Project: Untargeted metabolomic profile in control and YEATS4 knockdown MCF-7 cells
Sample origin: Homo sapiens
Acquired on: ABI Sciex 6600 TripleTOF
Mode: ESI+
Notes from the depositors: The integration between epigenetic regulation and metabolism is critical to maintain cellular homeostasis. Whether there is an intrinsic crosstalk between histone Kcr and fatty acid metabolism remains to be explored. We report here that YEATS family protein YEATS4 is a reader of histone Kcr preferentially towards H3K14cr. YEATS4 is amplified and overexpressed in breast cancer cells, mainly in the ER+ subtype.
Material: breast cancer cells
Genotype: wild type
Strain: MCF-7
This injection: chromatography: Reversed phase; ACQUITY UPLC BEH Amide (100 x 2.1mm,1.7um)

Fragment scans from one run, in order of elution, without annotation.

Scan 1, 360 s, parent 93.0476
"41.929","33"
"43.046","29"
"44.003","29"
"49.066","29"
"49.925","29"
"51.007","29"
"53.004","33"
"54.947","29"
"56.034","29"
"58.014","29"
"60.982","29"
"62.927","29"
"63.929","29"
"65.040","29"
"65.901","29"
"66.039","100"
"67.991","29"
"70.064","29"
"72.931","29"
"77.082","29"
"78.932","29"
"82.037","29"

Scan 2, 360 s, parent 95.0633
"41.040","50"
"42.037","43"
"43.032","43"
"52.943","43"
"54.036","100"
"56.926","43"
"58.902","43"
"65.923","43"
"68.050","100"
"69.910","43"
"74.976","43"
"76.952","43"
"78.042","50"
"78.889","43"
"82.982","43"
"86.024","43"
"87.082","50"
"87.916","43"
"88.021","43"
"91.068","43"
"93.048","50"
"95.063","100"

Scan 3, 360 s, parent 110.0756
"49.060","13"
"54.034","5"
"56.050","100"
"66.034","24"
"81.045","26"
"82.057","22"
"83.061","65"
"93.048","36"

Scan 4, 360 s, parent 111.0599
"54.036","6"
"55.042","6"
"56.049","14"
"81.048","37"
"82.054","100"
"83.061","17"
"111.062","5"

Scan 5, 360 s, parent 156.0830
"56.051","8"
"81.048","7"
"82.055","16"
"83.063","70"
"93.047","37"
"95.063","9"
"110.074","100"

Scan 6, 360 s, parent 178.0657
"56.050","15"
"81.046","11"
"82.054","17"
"83.063","79"
"93.047","32"
"95.060","6"
"110.074","100"

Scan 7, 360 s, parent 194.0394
"57.034","100"
"58.996","50"
"96.048","50"
"107.049","50"
"121.086","50"
"131.021","50"
"135.047","50"
"136.833","43"
"137.865","43"
"138.142","43"
"139.842","43"
"140.856","43"
"141.917","43"
"142.906","43"
"143.145","43"
"145.029","43"
"145.821","50"
"146.019","43"
"148.044","50"
"159.092","50"
"168.900","50"
"177.142","50"

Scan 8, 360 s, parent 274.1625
"56.052","6"
"60.059","18"
"70.067","100"
"71.051","12"
"72.050","6"
"88.080","18"
"100.040","18"
"112.092","35"
"115.087","12"
"116.074","73"
"120.086","18"
"121.030","12"
"130.104","12"
"158.098","18"
"169.052","12"
"173.103","12"
"175.128","24"
"183.986","12"
"185.112","12"
"197.113","12"
"209.158","12"
"257.168","18"

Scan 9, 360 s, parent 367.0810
"70.065","27"
"83.060","11"
"127.087","11"
"138.992","11"
"153.995","11"
"154.982","27"
"155.092","11"
"165.997","16"
"166.989","16"
"168.012","100"
"176.150","11"
"178.991","16"
"181.991","100"
"196.016","16"
"200.005","11"
"213.132","22"
"235.060","11"
"244.164","16"
"250.071","22"
"260.059","11"
"262.061","35"
"270.152","11"

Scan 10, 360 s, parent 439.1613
"70.067","4"
"70.941","4"
"72.010","4"
"155.092","4"
"164.019","4"
"177.228","4"
"181.993","4"
"207.011","4"
"220.987","4"
"231.807","4"
"243.054","9"
"244.164","4"
"249.727","4"
"277.063","4"
"309.308","4"
"320.181","4"
"323.079","4"
"325.352","4"
"337.068","4"
"356.339","4"
"368.433","4"
"439.156","100"

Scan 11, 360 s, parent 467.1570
"109.005","1"
"119.999","1"
"155.033","1"
"185.799","1"
"203.061","2"
"215.965","1"
"221.027","1"
"238.125","1"
"239.052","1"
"249.219","1"
"287.089","4"
"295.143","1"
"304.039","1"
"304.188","1"
"316.987","1"
"321.026","1"
"326.079","1"
"335.104","3"
"348.057","1"
"439.167","3"
"449.167","2"
"467.154","100"

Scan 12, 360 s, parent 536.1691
"147.073","9"
"191.044","20"
"200.054","42"
"207.021","9"
"221.096","6"
"281.065","28"
"326.984","6"
"341.030","6"
"359.103","20"
"368.104","100"
"381.092","6"
"389.065","6"
"390.083","19"
"415.049","15"
"467.167","31"
"503.136","6"
"530.149","6"
"536.162","21"

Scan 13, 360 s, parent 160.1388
"43.021","8"
"44.049","5"
"55.057","100"
"58.067","6"
"59.050","25"
"60.082","64"
"83.053","52"
"100.079","20"
"101.066","32"
"160.142","6"

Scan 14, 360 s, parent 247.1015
"41.009","14"
"44.049","72"
"55.056","14"
"60.080","43"
"70.065","29"
"72.081","29"
"73.028","14"
"74.029","43"
"83.055","14"
"84.049","14"
"86.062","100"
"87.041","14"
"88.043","57"
"98.972","14"
"100.079","14"
"101.063","29"
"102.057","14"
"114.057","43"
"115.057","29"
"116.038","29"
"134.048","43"
"136.064","57"

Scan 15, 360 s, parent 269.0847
"43.017","33"
"48.996","33"
"57.036","33"
"59.050","33"
"64.037","67"
"79.055","67"
"81.046","67"
"83.087","33"
"84.047","33"
"86.101","33"
"110.073","100"
"122.074","100"
"123.061","33"
"124.084","33"
"134.050","33"
"136.029","33"
"137.075","33"
"140.046","33"
"154.122","33"
"156.084","67"
"182.008","33"
"206.072","67"

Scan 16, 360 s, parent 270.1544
"49.978","15"
"53.924","15"
"70.069","100"
"81.042","15"
"84.034","15"
"91.001","15"
"93.046","15"
"108.046","15"
"110.076","46"
"111.054","15"
"122.966","15"
"126.049","15"
"127.092","31"
"152.977","15"
"155.073","15"
"163.156","15"
"166.012","46"
"166.995","15"
"173.103","15"
"180.106","15"
"195.057","15"
"208.076","15"

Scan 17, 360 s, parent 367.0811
"70.067","14"
"120.067","10"
"127.091","10"
"154.984","10"
"155.089","14"
"165.997","10"
"166.986","10"
"168.012","62"
"176.156","10"
"178.986","14"
"179.980","10"
"181.995","100"
"196.022","14"
"210.001","10"
"213.130","19"
"233.035","10"
"244.164","14"
"250.071","14"
"260.050","10"
"262.068","14"
"275.057","10"
"277.081","19"

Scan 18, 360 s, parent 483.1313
"72.081","4"
"101.074","4"
"130.054","4"
"135.859","4"
"176.148","4"
"181.993","7"
"183.045","4"
"191.048","7"
"196.024","7"
"224.189","4"
"229.875","4"
"248.830","4"
"250.062","4"
"262.089","4"
"283.121","4"
"286.846","4"
"334.734","4"
"337.109","7"
"342.258","4"
"388.918","4"
"402.180","4"
"483.126","100"

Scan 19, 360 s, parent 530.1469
"69.053","12"
"118.084","12"
"120.047","12"
"130.037","12"
"147.076","12"
"182.908","12"
"188.807","12"
"191.056","12"
"192.050","12"
"200.054","12"
"201.065","12"
"207.019","12"
"281.073","12"
"302.986","12"
"339.249","25"
"344.070","12"
"346.067","12"
"353.096","25"
"362.084","50"
"384.069","37"
"483.133","62"
"530.146","100"

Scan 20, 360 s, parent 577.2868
"70.070","50"
"86.100","100"
"107.119","50"
"130.064","50"
"136.083","50"
"191.052","100"
"200.048","50"
"203.073","50"
"221.843","50"
"330.242","50"
"346.274","50"
"359.116","100"
"360.054","50"
"362.111","50"
"375.058","50"
"378.064","50"
"381.067","50"
"390.669","50"
"400.055","50"
"409.046","100"
"413.070","50"
"530.149","100"

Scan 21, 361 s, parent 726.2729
"81.971","50"
"101.005","50"
"203.055","50"
"207.024","50"
"304.095","50"
"320.196","50"
"344.871","50"
"388.192","50"
"390.105","50"
"457.058","50"
"495.089","50"
"523.272","100"
"558.130","100"
"573.164","50"
"575.262","50"
"577.273","50"
"580.109","100"
"598.398","50"
"609.338","50"
"618.234","50"
"667.364","100"
"709.330","100"

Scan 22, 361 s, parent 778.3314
"102.064","50"
"116.065","50"
"162.199","50"
"183.892","50"
"199.169","50"
"254.108","50"
"257.784","50"
"296.081","50"
"385.376","50"
"408.004","50"
"414.931","50"
"445.110","50"
"463.453","50"
"468.513","50"
"489.588","50"
"521.133","50"
"527.166","50"
"536.149","50"
"556.345","100"
"707.161","100"
"726.270","100"
"726.399","100"

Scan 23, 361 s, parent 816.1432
"72.083","50"
"86.099","75"
"200.114","25"
"207.024","25"
"215.148","25"
"451.287","50"
"476.308","50"
"527.160","50"
"538.256","100"
"563.001","50"
"563.678","50"
"615.034","75"
"652.727","50"
"670.148","75"
"680.051","50"
"700.904","50"
"751.925","75"
"763.942","50"
"773.176","50"
"778.319","50"
"808.474","50"
"809.014","50"

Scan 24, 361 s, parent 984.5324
"181.832","33"
"216.025","33"
"243.091","33"
"269.778","33"
"320.324","33"
"359.103","33"
"363.902","33"
"378.195","33"
"382.938","33"
"470.761","33"
"536.149","33"
"642.701","67"
"725.910","67"
"778.213","67"
"816.257","67"
"838.254","67"
"844.013","67"
"844.491","67"
"871.441","67"
"945.849","67"
"963.029","100"
"979.897","67"

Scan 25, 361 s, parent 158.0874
"44.050","9"
"46.031","5"
"56.054","9"
"57.052","9"
"58.059","5"
"66.036","5"
"67.037","5"
"68.043","5"
"70.070","9"
"72.082","9"
"81.045","14"
"82.057","24"
"83.062","55"
"84.067","14"
"85.065","14"
"93.049","23"
"94.057","5"
"95.060","18"
"97.071","5"
"110.074","100"
"111.084","9"
"112.081","18"

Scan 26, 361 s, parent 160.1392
"43.019","9"
"44.051","4"
"45.059","5"
"55.056","100"
"58.067","5"
"59.051","23"
"60.083","52"
"83.053","33"
"101.062","28"
"160.138","4"

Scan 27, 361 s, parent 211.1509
"44.050","8"
"53.045","16"
"55.055","71"
"58.065","23"
"59.050","31"
"60.082","100"
"68.051","8"
"72.083","16"
"81.046","8"
"82.064","16"
"83.054","39"
"84.080","39"
"96.082","31"
"98.099","23"
"100.078","16"
"101.062","31"
"110.098","16"
"124.115","23"
"137.117","16"
"150.082","16"
"152.133","31"
"160.142","16"

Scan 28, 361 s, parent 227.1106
"44.022","25"
"70.064","75"
"71.051","25"
"81.049","25"
"84.051","50"
"85.030","25"
"95.063","25"
"96.081","25"
"99.014","25"
"103.008","25"
"109.074","25"
"110.073","100"
"111.059","25"
"116.004","25"
"124.084","25"
"125.006","25"
"142.021","25"
"147.073","25"
"163.102","25"
"166.039","25"
"168.134","25"
"181.069","25"

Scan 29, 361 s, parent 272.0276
"70.067","25"
"71.057","25"
"75.015","25"
"82.944","25"
"83.064","50"
"84.959","25"
"89.057","25"
"96.084","25"
"115.092","25"
"124.970","25"
"127.034","25"
"130.075","25"
"139.017","50"
"150.984","50"
"154.977","50"
"165.996","50"
"168.012","75"
"169.006","50"
"178.990","100"
"181.997","75"
"196.016","50"
"199.000","50"

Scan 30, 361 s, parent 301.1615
"43.993","7"
"46.062","7"
"52.912","7"
"59.071","15"
"70.068","100"
"73.077","7"
"87.892","7"
"95.093","7"
"109.045","7"
"110.060","7"
"116.962","7"
"124.126","7"
"127.089","7"
"133.062","7"
"134.058","7"
"141.106","7"
"155.091","7"
"175.154","7"
"197.102","7"
"256.011","7"
"258.719","7"
"259.122","7"
